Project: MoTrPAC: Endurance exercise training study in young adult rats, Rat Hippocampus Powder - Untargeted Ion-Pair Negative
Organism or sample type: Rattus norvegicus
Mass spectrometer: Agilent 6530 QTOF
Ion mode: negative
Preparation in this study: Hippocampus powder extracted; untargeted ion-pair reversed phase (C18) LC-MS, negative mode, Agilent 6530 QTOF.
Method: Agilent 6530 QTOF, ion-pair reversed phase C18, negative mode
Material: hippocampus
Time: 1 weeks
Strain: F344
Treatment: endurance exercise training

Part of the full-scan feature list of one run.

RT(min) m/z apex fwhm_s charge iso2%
7.57 741.043 1.0e3 11 - -
7.59 132.924 1.4e3 16 - -
7.59 131.945 1.2e3 17 - -
7.60 221.031 1.8e3 7 - -
7.60 522.967 1.2e3 12 1 -
7.60 100.934 1.1e3 8 - -
7.60 474.962 1.0e3 8 - -
7.62 130.945 3.8e3 26 - -
7.62 505.001 2.8e3 12 - -
7.62 982.018 1.9e3 34 - -
7.62 217.003 1.2e3 29 - -
7.62 473.031 1.2e3 6 - -
7.62 454.173 1.1e3 14 - -
7.64 498.985 1.7e3 14 - -
7.64 587.004 1.6e3 14 1 -
7.64 533.002 1.3e3 6 - -
7.64 387.024 1.3e3 28 - -
7.64 374.992 1.2e3 12 - -
7.64 1052.950 1.1e3 38 - -
7.65 580.988 1.6e3 20 - -
7.65 456.996 1.3e3 25 - -
7.67 630.098 3.0e3 6 - -
7.67 423.000 2.1e3 26 - -
7.67 381.009 1.6e3 5 - -
7.67 480.988 1.4e3 8 - -
7.67 469.027 1.4e3 23 - -
7.67 622.116 1.3e3 6 - -
7.69 608.117 4.2e3 7 1 -
7.69 476.067 3.1e3 6 - -
7.69 498.053 2.9e3 7 - -
7.69 520.996 2.4e3 15 - -
7.69 463.073 2.3e3 5 - -
7.69 1040.039 1.7e3 63 - -
7.69 580.051 1.6e3 5 - -
7.69 1033.990 1.5e3 24 - -
7.69 558.069 1.4e3 6 - -
7.69 485.056 1.3e3 8 - -
7.69 652.081 1.3e3 6 - -
7.69 536.176 1.0e3 10 - -
7.70 704.118 4.6e3 5 1 29
7.70 325.015 4.0e3 8 - -
7.70 482.082 4.0e3 6 1 -
7.70 779.184 3.0e3 6 1 -
7.70 463.012 2.4e3 28 - -
7.70 478.023 2.2e3 5 - -
7.70 564.086 2.1e3 6 - -
7.70 757.201 1.9e3 5 - -
7.70 801.163 1.6e3 5 - -
7.70 685.154 1.5e3 5 - -
7.70 823.148 1.4e3 4 - -
7.70 726.102 1.4e3 5 - -
7.70 500.000 1.3e3 6 - -
7.70 346.296 1.2e3 20 - -
7.70 817.129 1.2e3 4 - -
7.70 143.992 1.1e3 9 - -
7.72 682.137 3.3e3 6 - -
7.72 682.091 2.6e3 9 - -
7.72 214.181 2.3e3 16 - -
7.72 489.037 2.2e3 9 - -
7.72 607.025 1.8e3 8 - -
7.72 303.032 1.6e3 9 - -
7.72 609.015 1.4e3 8 - -
7.72 603.000 1.3e3 13 - -
7.72 578.193 1.2e3 7 - -
7.72 802.050 1.2e3 7 - -
7.72 496.193 1.2e3 8 - -
7.72 698.055 1.1e3 8 - -
7.74 445.010 2.2e3 13 - -
7.74 438.994 2.1e3 15 - -
7.74 527.011 2.1e3 12 - -
7.74 585.043 1.9e3 7 - -
7.74 942.123 1.8e3 7 - -
7.74 920.137 1.7e3 8 1 40
7.74 986.127 1.1e3 5 - -
7.75 570.077 2.6e3 6 - -
7.75 423.021 2.3e3 11 - -
7.75 563.015 1.3e3 7 - -
7.75 823.044 1.0e3 7 - -
7.77 541.034 2.8e3 8 - -
7.77 363.007 2.8e3 9 - -
7.77 733.010 1.4e3 5 - -
7.77 417.014 1.3e3 9 - -
7.77 358.946 1.1e3 11 - -
7.79 548.096 3.8e3 7 1 -
7.79 451.003 3.2e3 7 - -
7.79 620.997 1.6e3 7 - -
7.79 472.985 1.3e3 6 - -
7.79 467.056 1.0e3 8 - -
7.80 429.020 3.1e3 9 - -
7.80 168.991 1.9e3 6 - -
7.80 96.970 1.7e3 9 - -
7.80 494.965 1.0e3 6 - -
7.82 520.055 1.1e3 6 - -
7.84 865.067 1.2e3 5 - -
7.85 775.036 3.2e3 5 - -
7.85 338.988 1.8e3 9 - -
7.85 702.133 1.7e3 6 - -
7.85 1143.034 1.6e3 7 - -
7.85 1121.051 1.5e3 5 1 -
7.85 1137.014 1.2e3 5 - -
7.85 887.049 1.2e3 5 - -
7.85 627.065 1.1e3 4 - -
7.85 967.024 1.1e3 8 - -
7.87 605.040 4.6e3 8 1 -
7.87 951.057 3.2e3 8 1 -
7.87 268.916 2.8e3 11 - -
7.87 983.994 2.5e3 12 1 -
7.87 511.038 2.4e3 6 - -
7.87 553.046 2.1e3 8 - -
7.87 690.016 1.5e3 7 - -
7.87 797.017 1.4e3 9 - -
7.87 876.991 1.3e3 6 - -
7.87 505.976 1.3e3 6 - -
7.87 483.000 1.2e3 5 - -
7.87 1049.021 1.2e3 5 - -
7.87 634.967 1.1e3 6 - -
7.89 1163.078 3.7e3 5 1 -
7.89 1185.060 3.1e3 7 1 36
7.89 685.010 2.5e3 7 - -
7.89 503.000 2.5e3 6 - -
7.89 706.992 2.4e3 7 - -
7.89 1009.046 2.3e3 7 - -
7.89 471.040 2.2e3 6 - -
7.89 1037.046 1.5e3 5 - -
7.89 465.022 1.4e3 6 - -
7.89 700.154 1.3e3 7 - -
7.89 768.971 1.3e3 6 - -
7.89 855.004 1.1e3 7 - -
7.89 703.008 1.0e3 6 - -
7.90 422.954 4.1e3 7 - -
7.90 420.998 4.0e3 8 - -
7.90 691.029 3.1e3 6 1 -
7.90 1031.025 2.8e3 7 - -
7.90 427.014 2.5e3 7 - -
7.90 1113.038 1.6e3 4 - -
7.90 959.001 1.5e3 7 - -
7.90 745.027 1.3e3 8 - -
7.90 939.988 1.2e3 7 - -
7.90 606.983 1.1e3 7 - -
7.92 754.025 4.0e3 6 1 -
7.92 429.989 3.1e3 7 - -
7.92 789.003 2.5e3 6 - -
7.92 1100.044 2.2e3 7 1 -
7.92 405.032 2.2e3 7 - -
7.92 509.017 1.6e3 7 - -
7.92 599.986 1.6e3 8 - -
7.92 946.007 1.4e3 7 - -
7.92 438.975 1.3e3 4 - -
7.92 442.986 1.1e3 7 - -
7.94 748.010 1.8e3 7 - -
7.94 492.983 1.6e3 7 - -
7.94 524.981 1.4e3 8 - -
7.94 769.995 1.4e3 10 - -
7.94 1116.008 1.2e3 15 - -
7.94 1135.025 1.1e3 9 - -
7.99 1087.021 2.8e3 6 - -
7.99 1063.011 2.2e3 6 - -
7.99 1035.062 2.1e3 5 - -
7.99 1079.017 1.2e3 6 - -
8.00 832.010 4.0e3 7 - -
8.00 532.010 3.0e3 6 - -
8.00 734.033 1.6e3 7 - -
8.00 1129.013 1.0e3 9 - -
8.03 61.986 2.1e3 5 - -
8.03 78.955 1.1e3 5 - -
8.05 918.061 1.6e3 7 - -
8.05 1078.093 1.4e3 7 - -
8.08 1133.123 4.6e3 4 - -
8.08 1119.121 2.5e3 4 - -
8.08 1124.091 2.3e3 4 - -
8.08 811.042 1.9e3 5 - -
8.08 802.044 1.7e3 3 - -
8.08 410.036 1.6e3 5 - -
8.08 482.004 1.0e3 6 - -
8.10 466.037 1.9e3 5 - -
8.10 1154.109 1.3e3 5 - -
8.10 826.049 1.3e3 6 - -
8.10 1126.110 1.2e3 5 1 -
8.10 1155.094 1.1e3 4 - -
8.10 776.042 1.0e3 5 - -
8.12 917.048 1.2e3 9 - -
8.12 848.033 1.0e3 6 1 -
8.13 706.045 1.1e3 6 - -
8.15 699.074 1.6e3 9 1 -
8.15 721.058 1.2e3 9 - -
8.18 217.003 1.1e3 19 - -
8.20 878.743 1.2e3 7 - -
8.20 463.012 1.2e3 18 1 -
8.23 505.001 1.6e3 23 - -
8.23 381.009 1.1e3 16 - -
8.28 589.977 1.0e3 21 - -
8.30 422.997 1.3e3 24 - -
8.32 134.047 1.2e3 5 - -
8.33 116.928 1.2e3 15 - -
8.37 658.260 1.1e3 10 - -
8.37 434.073 1.0e3 7 - -
8.38 507.974 1.1e3 11 - -
8.43 130.944 2.1e3 9 - -
8.43 587.002 1.1e3 9 - -
8.48 794.060 3.1e3 13 - -
8.48 819.085 3.0e3 4 - -
8.48 529.007 2.1e3 4 - -
8.48 461.999 1.9e3 13 - -
8.48 507.020 1.9e3 11 - -
8.48 668.111 1.5e3 5 - -
8.48 611.004 1.2e3 4 - -
8.50 1065.171 4.7e3 10 1 -
8.50 1096.103 4.4e3 9 - -
8.50 504.045 4.3e3 10 - -
8.50 1056.185 4.1e3 13 1 -
8.50 432.036 3.0e3 15 - -
8.50 797.103 2.6e3 12 - -
8.50 1063.667 2.6e3 10 - -
8.50 1098.099 2.2e3 10 1 -
8.50 814.076 1.7e3 13 - -
8.50 670.093 1.7e3 11 - -
8.50 749.037 1.7e3 10 - -
8.50 64.746 1.5e3 7 - -
8.50 900.626 1.4e3 8 - -
8.50 586.049 1.3e3 14 - -
8.50 1140.105 1.3e3 12 1 -
8.50 443.987 1.2e3 12 - -
8.52 888.633 3.7e3 10 - -
8.52 1059.157 3.6e3 8 2 -
8.52 1160.138 3.4e3 11 - -
8.52 1070.650 2.8e3 10 - -
8.52 61.776 2.7e3 6 - -
8.52 885.625 2.1e3 8 - -
8.52 100.809 2.1e3 5 - -
8.52 62.175 2.0e3 6 - -
8.52 1077.179 1.9e3 9 - -
8.52 61.538 1.8e3 7 - -
8.52 126.580 1.7e3 5 - -
8.52 63.400 1.5e3 6 - -
8.52 127.364 1.5e3 6 - -
8.52 107.578 1.4e3 5 - -
8.52 64.584 1.3e3 7 - -
8.52 62.015 1.2e3 6 - -
8.52 126.794 1.2e3 5 - -
8.52 1033.993 1.1e3 15 - -
8.52 1033.097 1.1e3 4 - -
8.52 127.862 1.0e3 5 - -
8.53 60.010 4.3e3 5 - -
8.53 60.117 4.2e3 5 - -
8.53 59.881 3.8e3 7 - -
8.53 60.038 3.3e3 5 - -
8.53 61.063 3.2e3 7 - -
8.53 60.065 3.2e3 5 - -
8.53 59.803 3.1e3 7 - -
8.53 61.116 3.1e3 7 - -
8.53 79.209 2.6e3 4 - -
8.53 79.268 2.6e3 5 - -
8.53 62.335 2.6e3 6 - -
8.53 59.854 2.4e3 5 - -
8.53 793.046 2.3e3 10 - -
8.53 80.624 2.1e3 6 - -
8.53 60.864 1.9e3 4 - -
8.53 102.172 1.8e3 5 - -
8.53 100.678 1.8e3 4 - -
8.53 81.812 1.8e3 6 - -
8.53 60.747 1.8e3 7 - -
8.53 102.108 1.7e3 5 - -
8.53 90.766 1.5e3 5 - -
8.53 51.301 1.4e3 7 - -
8.53 125.730 1.4e3 5 - -
8.53 61.273 1.4e3 5 - -
8.53 61.737 1.2e3 5 - -
8.53 125.304 1.2e3 4 - -
8.53 61.657 1.1e3 5 - -
8.55 59.909 3.9e3 4 - -
8.55 124.246 3.4e3 4 - -
8.55 61.618 2.9e3 7 - -
8.55 61.169 2.7e3 7 - -
8.55 80.565 2.5e3 5 - -
8.55 89.744 2.5e3 7 - -
8.55 80.507 2.4e3 5 - -
8.55 79.151 2.2e3 5 - -
8.55 89.837 2.2e3 5 - -
8.55 80.685 2.2e3 5 - -
8.55 91.889 2.1e3 5 - -
8.55 78.961 2.0e3 10 - -
8.55 62.281 1.9e3 7 - -
8.55 688.503 1.9e3 7 - -
8.55 100.743 1.8e3 5 - -
8.55 718.108 1.8e3 8 - -
8.55 91.795 1.8e3 7 - -
8.55 89.650 1.7e3 7 - -
8.55 74.232 1.4e3 4 - -
8.55 75.179 1.4e3 5 - -
8.55 1054.200 1.3e3 8 - -
8.55 102.371 1.2e3 6 - -
8.55 96.970 1.2e3 9 - -
8.55 61.382 1.1e3 7 - -
8.57 61.697 3.1e3 7 - -
8.57 889.134 2.3e3 8 2 -
8.57 63.375 2.3e3 7 - -
8.57 886.126 2.1e3 8 - -
8.57 61.856 2.1e3 7 - -
8.57 61.011 2.0e3 5 - -
8.57 102.237 1.9e3 5 - -
8.57 80.447 1.8e3 5 - -
8.57 63.617 1.7e3 8 - -
8.57 103.611 1.7e3 5 - -
8.57 81.932 1.6e3 6 - -
8.57 63.534 1.5e3 6 - -
8.57 62.386 1.5e3 7 - -
8.57 815.022 1.4e3 15 - -
8.57 103.677 1.3e3 6 - -
8.57 809.059 1.3e3 12 - -
8.57 666.102 1.3e3 7 - -
8.57 53.003 1.2e3 7 - -
8.58 1070.151 3.5e3 9 - -
8.58 63.455 3.5e3 8 - -
8.58 896.615 2.6e3 6 - -
8.58 63.294 2.1e3 8 - -
8.58 1161.141 1.6e3 11 - -
8.58 558.064 1.6e3 9 - -
8.58 65.234 1.5e3 9 - -
8.58 505.048 1.2e3 9 - -
8.58 319.038 1.2e3 8 - -
8.58 820.089 1.2e3 10 - -
8.60 813.074 4.9e3 14 - -
8.60 450.041 4.7e3 16 - -
8.60 513.037 4.4e3 10 - -
8.60 899.624 3.7e3 5 2 -
8.60 1081.141 3.7e3 10 1 -
8.60 606.085 3.5e3 13 1 -
8.60 1084.646 3.4e3 10 - -
8.60 526.028 3.0e3 15 - -
8.60 1081.638 2.2e3 11 2 -
8.60 1097.103 2.1e3 10 - -
8.60 942.112 1.7e3 5 2 -
8.60 907.608 1.4e3 10 - -
8.60 67.033 1.3e3 8 - -
8.60 67.198 1.3e3 7 - -
8.60 1162.089 1.2e3 14 - -
8.60 576.075 1.2e3 11 - -
8.60 1127.133 1.1e3 4 - -
8.60 710.122 1.0e3 15 - -
8.60 65.884 1.0e3 8 - -
8.62 731.078 3.4e3 13 - -
8.62 368.038 3.2e3 12 - -
8.62 1163.105 2.9e3 7 1 -
8.62 1182.122 2.5e3 8 1 -
8.62 816.047 2.2e3 9 - -
8.62 1118.083 1.9e3 8 - -
8.62 1120.083 1.3e3 3 - -
8.62 589.023 1.2e3 5 - -
8.63 1106.126 3.5e3 7 1 -
8.63 516.011 3.5e3 10 - -
8.63 535.018 2.6e3 8 - -
8.63 835.059 2.2e3 11 1 -
8.63 1185.092 1.8e3 7 - -
8.63 453.015 1.8e3 13 - -
8.63 822.060 1.7e3 7 - -
8.63 879.038 1.6e3 6 - -
8.63 1191.102 1.5e3 5 - -
8.63 509.993 1.3e3 4 - -
8.63 617.020 1.2e3 11 - -
8.63 611.005 1.2e3 11 - -
8.65 709.118 3.7e3 15 - -
8.65 532.044 3.4e3 13 1 -
8.65 885.057 3.2e3 8 1 -
8.65 1011.310 2.3e3 11 1 -
8.65 915.110 2.0e3 6 - -
8.65 568.047 2.0e3 6 - -
8.65 937.091 1.7e3 5 1 -
8.65 614.046 1.1e3 9 - -
8.65 795.063 1.1e3 15 - -
8.67 955.972 2.1e3 46 1 -
8.67 608.030 1.9e3 9 - -
8.67 116.929 1.1e3 12 - -
8.67 920.034 1.0e3 9 - -
8.68 970.033 1.7e3 11 1 -
8.68 600.987 1.6e3 6 - -
8.68 1051.945 1.5e3 17 - -
8.68 537.992 1.0e3 8 - -
8.70 901.027 1.3e3 7 1 -
8.70 628.066 1.0e3 15 - -
8.75 306.077 2.9e3 7 - -
8.75 853.217 2.3e3 6 1 18
8.75 528.139 2.3e3 6 1 -
8.75 897.186 1.1e3 8 - -
8.75 100.934 1.1e3 6 - -
8.77 875.201 1.5e3 7 1 -
8.77 608.100 1.2e3 5 - -
8.82 130.945 1.4e3 6 - -
8.83 59.015 1.3e3 33 - -
8.85 505.000 1.3e3 14 - -
8.88 940.002 1.4e3 10 - -
8.93 381.008 1.0e3 22 - -
8.95 675.108 1.4e3 4 - -
9.00 306.077 4.0e3 7 - -
9.00 1002.170 3.8e3 5 1 25
9.00 962.183 3.3e3 5 - -
9.00 677.091 2.5e3 10 - -
9.00 984.163 2.0e3 4 - -
9.00 740.085 1.8e3 12 - -
9.00 1018.148 1.7e3 3 - -
9.00 762.069 1.6e3 4 - -
